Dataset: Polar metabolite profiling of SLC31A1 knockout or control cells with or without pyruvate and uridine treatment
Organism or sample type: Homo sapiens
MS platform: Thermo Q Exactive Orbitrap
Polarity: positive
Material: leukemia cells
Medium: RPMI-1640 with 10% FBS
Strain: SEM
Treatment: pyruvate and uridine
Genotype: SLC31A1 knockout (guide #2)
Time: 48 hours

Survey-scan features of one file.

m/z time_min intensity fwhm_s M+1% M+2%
157.061 6.86 4.5e5 28 - -
222.097 6.89 6.0e6 24 8 2
257.077 6.89 5.0e6 28 12 -
130.050 6.91 5.1e5 28 - -
118.086 6.94 3.9e6 22 6 -
124.100 6.94 2.6e6 16 - -
122.084 6.94 2.5e6 4 - -
83.060 6.94 9.6e5 36 - -
77.091 6.94 6.5e5 13 - -
70.065 6.94 5.9e5 4 - -
72.081 6.94 4.5e5 16 - -
276.071 6.96 7.1e5 27 - -
230.186 6.99 5.2e5 16 - -
170.092 7.01 1.7e6 24 8 -
202.071 7.04 1.1e6 37 9 -
184.060 7.04 8.2e5 30 9 -
116.066 7.04 6.2e5 7 - -
156.102 7.04 4.9e5 18 - -
124.087 7.04 4.8e5 36 - -
276.090 7.04 4.5e5 60 - -
70.065 7.06 2.3e6 9 - -
83.060 7.06 1.1e6 19 6 -
74.096 7.09 6.7e5 39 - -
384.151 7.09 6.1e5 22 - -
116.071 7.11 1.0e8 19 6 -
122.084 7.11 1.2e7 16 - -
378.138 7.11 5.8e6 22 - -
75.075 7.11 6.5e5 18 - -
70.065 7.14 2.5e6 10 8 -
116.075 7.16 7.0e5 19 14 61
263.076 7.19 2.7e7 27 11 2
245.065 7.19 7.7e6 27 11 1
275.087 7.19 3.9e6 58 - -
379.141 7.19 9.6e5 22 19 -
303.081 7.19 8.9e5 46 - -
115.039 7.19 6.8e5 12 - -
102.055 7.21 3.0e6 13 - -
116.067 7.21 6.7e5 10 - -
227.055 7.21 5.0e5 30 10 -
241.154 7.21 4.4e5 19 - -
